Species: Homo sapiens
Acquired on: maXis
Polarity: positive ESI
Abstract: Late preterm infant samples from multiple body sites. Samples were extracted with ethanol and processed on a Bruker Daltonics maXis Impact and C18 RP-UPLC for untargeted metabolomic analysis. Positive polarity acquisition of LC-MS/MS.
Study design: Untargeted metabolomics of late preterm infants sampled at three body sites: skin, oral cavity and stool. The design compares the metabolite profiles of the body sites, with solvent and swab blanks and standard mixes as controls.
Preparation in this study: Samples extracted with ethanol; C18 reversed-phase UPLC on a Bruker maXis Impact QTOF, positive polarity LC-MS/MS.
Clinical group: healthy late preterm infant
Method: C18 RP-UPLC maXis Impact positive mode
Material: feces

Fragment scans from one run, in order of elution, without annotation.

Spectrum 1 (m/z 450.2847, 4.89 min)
[
97.1050  137
107.0895  91
121.1054  56
125.0996  426
143.1105  51
147.1212  56
153.0968  79
171.1066  238
189.1180  485
190.1244  42
227.1350  999
228.1392  185
245.1461  539
246.1478  99
259.1610  41
333.1778  50
397.2395  181
415.2454  332
416.2477  96
447.2442  63
447.2864  53
448.2560  63
]

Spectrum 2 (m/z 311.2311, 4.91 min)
[
81.0734  120
91.0572  152
95.0892  138
97.0681  160
105.0377  621
105.0735  206
107.0889  216
109.1057  157
111.0832  91
119.0896  228
121.1019  112
123.0845  166
125.0983  162
133.1060  238
137.1015  117
145.1063  196
147.0860  133
147.1197  113
149.0649  999
149.1017  150
151.1165  131
153.0984  123
159.1197  86
163.1166  115
193.1267  103
207.1084  87
293.2218  90
309.2122  130
]

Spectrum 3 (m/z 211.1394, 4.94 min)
[
77.0421  131
81.0723  103
91.0576  73
95.0528  238
105.0366  999
105.0730  41
106.0427  46
107.0904  43
119.0903  98
149.0643  405
]

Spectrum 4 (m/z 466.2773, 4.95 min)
[
109.1047  138
119.0893  155
126.0248  309
133.1048  249
145.1063  233
147.1208  255
157.1053  216
159.1220  462
161.1375  233
173.1388  212
175.1535  142
189.1315  178
211.1532  216
213.1694  282
237.1687  147
251.1861  352
252.1934  163
253.2023  215
261.1158  140
277.2023  210
295.2153  999
296.2195  289
327.1870  327
416.2381  224
417.2304  173
434.2468  274
463.2816  236
464.2949  166
]

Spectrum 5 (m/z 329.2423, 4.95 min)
[
81.0733  111
83.0512  92
91.0575  95
93.0731  158
95.0886  168
97.0682  90
97.1053  117
99.0825  80
105.0368  274
105.0745  85
107.0894  211
109.1049  259
119.0896  112
121.1054  101
125.0990  159
133.1052  99
139.1149  429
149.0641  999
151.1164  200
153.0964  84
155.1114  214
157.1265  443
163.1169  86
173.1246  159
193.1277  113
211.1385  131
275.2082  119
293.2204  442
]

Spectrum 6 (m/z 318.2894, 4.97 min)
[
83.0882  79
91.0570  999
92.0603  77
93.0724  47
105.0375  195
106.0415  119
107.0898  55
125.0998  84
149.0633  380
150.0676  396
210.2284  54
212.2429  132
226.2227  572
227.2267  101
228.2389  710
229.2392  65
318.2876  594
]

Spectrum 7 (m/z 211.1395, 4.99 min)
[
67.0582  45
77.0420  94
79.0567  140
81.0369  138
81.0723  148
83.0519  165
91.0567  160
93.0735  95
95.0517  336
95.0874  94
105.0369  999
105.0731  173
106.0413  42
107.0869  68
119.0902  83
121.1062  40
123.0842  58
129.0727  50
131.0882  46
133.1046  89
147.1216  60
149.0648  465
150.0654  42
151.1189  56
157.1071  51
]

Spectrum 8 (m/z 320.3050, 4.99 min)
[
91.0569  999
210.2279  64
212.2448  78
226.2238  476
227.2251  73
228.2400  585
229.2427  113
318.2890  391
320.3044  677
]

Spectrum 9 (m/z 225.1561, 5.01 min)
[
81.0730  72
91.0586  46
93.0731  52
95.0523  58
95.0888  44
105.0422  35
109.0670  99
109.1044  89
119.0902  52
121.0691  51
123.0837  71
125.1013  37
131.0876  38
133.1052  52
145.1071  41
149.0681  45
149.1015  134
151.0795  37
151.1176  70
165.1332  40
167.0789  41
168.0820  36
177.0960  131
195.1071  173
210.1317  231
211.1350  40
219.0966  40
225.1554  999
]

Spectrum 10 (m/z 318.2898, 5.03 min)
[
91.0573  822
93.0744  63
95.0545  59
105.0378  467
105.0739  52
106.0394  277
107.0901  114
109.0697  61
109.1032  53
121.1064  62
149.0411  67
149.0648  999
150.0687  832
151.0697  91
173.1355  73
226.2242  965
227.2272  148
228.2392  358
318.2900  879
]

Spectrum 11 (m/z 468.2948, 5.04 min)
[
107.0894  112
121.1052  112
131.0892  141
133.1051  133
135.1212  151
143.0909  154
145.1061  154
147.1211  182
155.0912  114
157.1065  206
159.1218  249
171.1225  207
183.1206  119
185.1380  160
186.0639  372
197.1393  189
211.1540  302
213.1707  154
223.1551  229
237.1710  151
253.2041  834
254.2074  144
279.2205  999
280.2250  207
297.2317  302
329.2042  130
400.2432  179
418.2578  157
]

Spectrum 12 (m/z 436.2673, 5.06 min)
[
121.1063  214
125.1016  317
131.0904  237
133.1056  259
145.1070  172
149.1004  217
157.1076  232
159.1247  320
163.1163  157
171.1208  166
185.1405  143
189.1187  238
201.1631  142
204.0493  135
209.1303  143
211.1551  182
213.1170  330
221.1026  142
223.1510  151
227.1376  271
245.1508  157
249.1557  314
279.2194  366
417.2748  148
433.2439  494
433.2728  999
434.2379  218
434.2716  430
]

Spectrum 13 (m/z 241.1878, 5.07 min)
[
77.0411  48
95.0531  82
105.0372  999
106.0404  108
107.0884  106
109.0698  61
123.0843  54
163.0800  186
164.0852  88
]

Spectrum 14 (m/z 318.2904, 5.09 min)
[
91.0576  999
92.0631  42
105.0373  252
106.0404  130
113.1005  42
133.1062  41
145.1086  40
149.0645  484
150.0677  385
197.1202  59
210.2297  71
212.2448  143
226.2244  325
228.2397  697
229.2448  81
318.2907  307
]

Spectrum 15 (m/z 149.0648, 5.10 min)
[
77.0414  203
95.0525  330
105.0406  999
106.0419  123
149.0658  149
]

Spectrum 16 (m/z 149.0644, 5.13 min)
[
77.0419  146
95.0519  305
105.0378  999
106.0424  67
149.0633  131
]

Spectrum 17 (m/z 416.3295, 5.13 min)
[
81.0720  156
95.0881  157
105.0727  190
107.0893  255
109.1030  202
121.1047  246
133.1049  284
135.1211  389
145.1053  249
147.1211  372
149.1368  225
159.1222  330
161.1375  382
163.1530  161
175.1542  284
187.1538  247
189.1706  165
201.1716  195
213.1701  349
215.1855  286
227.1869  183
229.2014  258
241.2023  168
323.2840  999
324.2892  258
341.2943  687
342.3011  169
416.3310  171
]

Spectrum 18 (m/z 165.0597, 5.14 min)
[
77.0421  67
91.0557  55
95.0512  122
105.0392  337
111.0471  69
121.0325  999
122.0341  113
165.0620  129
]

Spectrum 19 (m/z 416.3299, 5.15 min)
[
81.0733  270
85.0681  202
95.0880  328
107.0883  494
109.1043  543
119.0899  318
121.1062  232
133.1046  512
135.1206  461
137.1359  221
145.1051  209
147.1210  435
149.1376  297
159.1211  416
161.1384  478
163.1512  200
187.1529  224
189.1703  211
201.1712  196
213.1704  484
215.1868  384
227.1869  360
229.2027  332
241.2017  347
323.2823  999
341.2942  808
342.2990  217
416.3284  312
]

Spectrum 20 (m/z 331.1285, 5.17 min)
[
95.0889  49
105.0363  241
121.0321  408
149.0641  999
150.0672  96
165.0594  364
]

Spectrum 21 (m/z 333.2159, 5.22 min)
[
105.0368  306
121.0322  230
149.0645  999
150.0680  115
165.0603  439
166.0645  42
]

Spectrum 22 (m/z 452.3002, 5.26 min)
[
105.0741  55
107.0895  46
109.1048  48
121.1045  105
131.0899  82
133.1053  97
135.1197  48
143.0910  84
145.1064  100
147.1212  118
149.1384  98
157.1072  81
159.1223  174
171.1220  88
173.1397  155
185.1400  125
187.1561  77
197.1384  51
199.1546  121
211.1562  55
213.1719  134
225.1715  87
239.1893  82
281.2367  999
282.2408  215
402.2639  96
434.2881  105
449.2667  74
]

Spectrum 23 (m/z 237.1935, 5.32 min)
[
81.0723  65
91.0571  50
93.0714  74
95.0517  120
105.0376  999
105.0732  96
109.0698  57
127.1166  47
133.1063  70
134.1121  42
151.1187  69
163.0784  199
197.0215  44
]

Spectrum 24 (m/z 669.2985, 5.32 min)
[
141.0768  28
145.1055  26
169.1069  96
204.0947  36
227.1519  276
228.1551  47
245.1584  27
274.2831  36
287.1725  58
288.1762  33
309.1535  34
337.1167  55
338.1171  27
353.1155  25
353.2097  49
365.1501  29
369.1799  46
429.2053  80
489.2273  139
490.2378  36
549.2489  270
550.2502  87
609.2756  613
610.2789  226
611.2922  34
666.4172  29
667.3532  58
669.2977  999
]

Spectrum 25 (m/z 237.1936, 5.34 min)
[
81.0734  58
91.0585  88
93.0732  68
95.0536  44
105.0374  999
105.0733  93
109.0658  41
109.1041  63
123.0836  58
133.1063  136
151.1182  100
163.0795  215
164.0851  48
]

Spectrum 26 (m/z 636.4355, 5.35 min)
[
84.0475  45
126.0594  541
127.0612  48
138.0596  356
144.0706  117
159.1223  59
168.0718  183
186.0824  254
204.0943  999
205.0974  113
227.1363  64
337.1152  49
397.3251  101
]

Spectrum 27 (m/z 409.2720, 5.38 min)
[
105.0739  87
121.1058  47
125.0653  34
131.0911  55
143.0897  37
145.1028  60
147.1194  74
151.1174  37
155.1123  35
157.1050  37
159.1208  74
175.1174  42
179.1086  38
207.1113  39
209.1216  48
249.1583  37
253.2017  36
269.1450  45
273.1718  48
407.2556  205
409.2716  999
]

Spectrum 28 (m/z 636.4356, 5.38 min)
[
126.0595  522
138.0603  257
144.0714  73
168.0711  148
186.0832  209
204.0944  999
205.0979  77
222.1060  51
399.3422  64
]

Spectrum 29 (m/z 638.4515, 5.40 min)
[
126.0595  591
127.0617  47
138.0600  279
144.0714  85
168.0718  168
186.0829  215
204.0943  999
205.0984  97
397.3239  56
399.3400  100
635.4020  48
]

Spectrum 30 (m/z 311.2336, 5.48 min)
[
79.0584  165
81.0732  102
91.0582  113
93.0722  87
95.0538  66
95.0884  147
97.1056  59
105.0378  422
105.0742  86
107.0539  66
107.0896  111
109.1058  108
119.0529  109
119.0908  117
121.1069  93
123.0839  89
125.1003  112
131.0911  104
133.1049  102
137.1013  103
147.0504  92
147.1219  69
149.0654  999
151.1169  72
155.1105  85
165.0957  68
275.2104  90
293.2249  75
]

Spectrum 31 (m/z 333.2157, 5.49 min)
[
95.0890  54
105.0375  252
149.0651  999
150.0694  130
331.1992  45
333.2141  61
]

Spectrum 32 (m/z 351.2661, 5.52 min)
[
91.0578  614
93.0749  622
95.0901  870
105.0363  297
105.0747  623
107.0887  637
109.1069  605
119.0896  874
121.1060  341
123.0861  256
125.0991  258
133.1059  486
135.0865  285
135.1210  446
147.1219  738
159.1233  266
161.1376  710
163.1178  248
165.0921  230
175.1544  397
231.2192  230
249.1576  299
277.2260  258
291.2033  937
349.2136  999
349.2509  365
349.3427  232
351.2664  628
]

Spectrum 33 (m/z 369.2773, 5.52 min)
[
81.0730  216
93.0732  104
95.0887  150
105.0740  86
107.0895  197
109.0688  103
109.1053  696
111.0871  100
119.0890  181
121.1043  199
131.0875  109
133.1076  106
135.1204  112
145.1050  96
147.1215  120
149.1402  93
151.1169  127
155.1122  260
159.1209  152
161.1374  108
173.1231  220
177.1350  126
229.1519  999
247.0965  125
269.1852  282
277.2303  201
278.2310  84
367.2008  95
]

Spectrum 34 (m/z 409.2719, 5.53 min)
[
81.0765  15
99.0443  26
107.0903  20
109.1043  28
111.1190  15
121.1044  19
123.0863  16
125.1009  19
127.1118  15
131.0913  27
133.1050  37
145.1066  36
147.1205  17
149.1017  17
159.1214  18
163.1536  24
173.1368  21
177.0999  15
189.1726  16
199.0800  16
205.1275  20
209.1256  18
245.0825  16
261.1175  16
269.1468  45
295.1607  26
407.2505  44
409.2731  999
]

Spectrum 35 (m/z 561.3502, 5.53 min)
[
83.0900  121
97.1043  248
107.0902  138
109.1040  138
111.0850  155
125.1005  826
139.0785  138
153.0958  174
157.0921  481
171.1077  360
175.1031  232
189.1185  734
213.1193  503
227.1367  999
231.1337  177
245.1484  323
337.1190  110
355.2251  330
356.2286  134
369.2396  191
373.2380  448
387.2524  270
397.2420  122
401.2325  283
415.2478  172
525.3306  195
543.3413  225
559.3513  425
]

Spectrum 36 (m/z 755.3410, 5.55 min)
[
95.0528  19
195.1244  61
211.1600  21
253.1673  110
254.1726  28
313.1911  98
314.1956  31
373.2212  21
395.2005  29
409.2659  33
411.2907  39
455.2208  58
515.2469  66
516.2505  18
575.2692  108
576.2745  38
635.2924  223
636.2962  90
695.3185  456
696.3206  154
697.3236  46
752.4614  19
753.4000  24
753.4708  20
755.3409  999
]

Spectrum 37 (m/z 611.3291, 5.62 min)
[
97.1037  9
125.0998  21
147.1232  11
149.0667  9
171.1061  8
183.1067  9
189.1185  19
197.0864  29
211.1029  59
213.1199  21
227.1370  49
337.1159  14
401.2340  21
423.2159  203
424.2185  49
437.2311  96
438.2304  29
608.3394  13
608.3797  14
609.3516  35
611.3291  999
]

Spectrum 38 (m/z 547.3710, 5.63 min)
[
97.1066  120
107.0885  160
125.1010  463
127.0810  84
137.1026  105
143.1149  162
149.1027  85
163.0823  84
165.1337  82
171.1095  130
189.1192  408
193.1293  108
199.1179  83
217.1518  199
227.1378  295
233.0876  385
245.1481  168
249.1564  91
261.1191  135
267.1674  88
293.2239  86
335.2340  184
337.1193  999
338.1224  210
359.2556  143
369.2429  175
387.2542  278
545.3652  626
]

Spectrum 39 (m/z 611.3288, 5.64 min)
[
111.0840  15
125.1012  18
141.0970  13
147.0870  12
147.1209  16
175.1055  15
183.1130  12
189.1170  24
197.0848  19
203.1166  12
211.1026  65
213.1190  23
227.1373  43
267.1689  23
337.1185  33
338.1252  12
365.1520  11
401.2272  20
415.2507  15
423.2157  154
424.2224  63
425.2274  14
437.2329  95
438.2366  40
451.2454  14
608.3669  19
609.3541  61
611.3291  999
]

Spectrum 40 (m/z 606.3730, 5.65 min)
[
97.1050  173
109.1053  168
123.0845  154
125.1006  299
171.1093  226
175.0982  161
189.1189  525
213.1213  308
227.1367  999
245.1490  221
261.1184  244
291.2085  173
293.2251  183
337.1179  382
365.1491  505
365.2035  179
366.1508  273
383.2219  584
384.2249  199
397.2369  291
401.2325  713
415.2495  326
423.2141  210
553.3256  246
571.3335  245
603.3680  378
603.4084  388
604.3897  193
]

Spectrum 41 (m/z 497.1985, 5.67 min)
[
149.0662  16
157.0894  12
233.0875  282
234.0888  42
261.1204  14
305.1116  12
381.1093  268
382.1123  71
495.3109  18
497.1979  999
]

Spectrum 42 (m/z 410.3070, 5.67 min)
[
79.0594  41
81.0723  48
85.0320  44
93.0733  130
95.0909  85
99.0478  42
105.0732  63
107.0910  107
109.1041  114
119.0891  228
121.1050  58
125.0679  47
125.1010  50
133.1064  293
144.1074  111
145.1067  43
147.0869  38
147.1214  202
157.1075  54
161.1020  47
161.1342  36
163.1526  119
189.1707  594
190.1741  69
191.1125  48
207.1806  95
209.1258  54
410.3070  999
]

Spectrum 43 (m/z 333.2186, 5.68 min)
[
97.1046  56
105.0380  290
125.1004  45
149.0654  999
150.0689  109
333.2178  67
]

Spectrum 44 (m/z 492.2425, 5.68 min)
[
105.0369  110
149.0295  57
149.0647  999
150.0685  144
163.0805  43
193.0574  62
193.0930  74
233.0873  244
381.1089  306
489.3023  88
490.3124  53
]

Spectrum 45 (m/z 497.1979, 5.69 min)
[
93.0750  11
129.0574  68
133.1058  12
147.1224  11
149.0673  12
153.0955  15
163.0800  12
163.1176  12
233.0877  271
234.0904  24
261.1204  22
277.0795  129
278.0854  23
305.1092  17
375.1566  18
381.0606  13
381.1106  256
382.1116  59
383.1154  12
495.3083  17
497.1985  999
]

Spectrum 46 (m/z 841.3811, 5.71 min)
[
221.1412  16
279.1837  48
280.1893  18
339.2074  61
340.2116  30
341.2142  14
399.2331  18
481.2363  16
541.2668  24
601.2864  19
661.3116  58
662.3112  22
721.3347  111
722.3357  52
723.3407  15
781.3572  352
782.3635  135
783.3588  42
841.3822  999
]

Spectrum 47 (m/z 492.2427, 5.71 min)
[
105.0376  439
109.1038  112
125.1028  95
133.1056  160
135.1228  95
137.1020  100
143.0906  87
147.1218  112
149.0297  344
149.0654  830
151.0791  113
161.1390  96
163.0821  999
164.0849  90
165.1315  95
193.0984  81
233.0855  400
249.1614  107
261.1231  117
265.1489  86
277.0781  486
295.1262  81
305.1893  87
375.1555  82
381.1096  244
489.2644  229
489.3046  219
490.2922  198
]

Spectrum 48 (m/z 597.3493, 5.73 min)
[
95.0904  11
123.0850  14
125.1013  29
126.0282  14
135.0849  12
137.1008  11
163.1190  15
183.1045  12
189.1203  27
211.1013  64
227.1370  54
245.1459  11
249.1240  10
337.1187  10
351.1868  10
351.2289  23
387.2549  33
388.2500  10
395.2205  12
409.2361  193
410.2392  39
413.2342  10
437.2319  91
438.2367  31
462.2848  11
594.3584  16
595.3679  175
597.3486  999
]

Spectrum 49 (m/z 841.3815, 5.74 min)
[
143.0891  13
221.1394  17
279.1862  48
280.1821  13
339.2091  58
340.2152  19
399.2358  28
459.2619  16
481.2359  16
541.2573  28
601.2883  31
602.2816  12
661.3113  67
662.3198  23
663.3151  12
721.3351  120
722.3383  58
723.3380  18
781.3571  288
782.3659  131
783.3683  23
841.3810  999
]

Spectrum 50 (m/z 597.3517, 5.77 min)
[
119.0898  49
123.0847  55
125.1011  99
126.0252  73
135.0860  56
137.1024  59
145.1078  69
149.1003  57
163.0815  45
163.1191  51
167.0805  47
167.1136  54
171.1204  47
183.1068  69
189.0932  51
189.1192  62
227.1355  164
281.1423  58
337.1178  82
338.1216  53
353.2449  47
389.1876  48
409.2396  145
437.2344  93
462.2869  83
594.3615  116
595.3668  999
597.3529  620
]

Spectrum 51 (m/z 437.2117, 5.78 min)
[
105.0372  5
107.0902  8
119.0903  41
120.0925  9
131.0230  5
133.1060  5
135.0865  15
135.1197  6
166.0461  9
175.0529  9
179.1176  6
233.0864  7
303.1320  25
304.1349  6
371.2258  6
434.2739  7
435.2895  107
437.2120  999
]
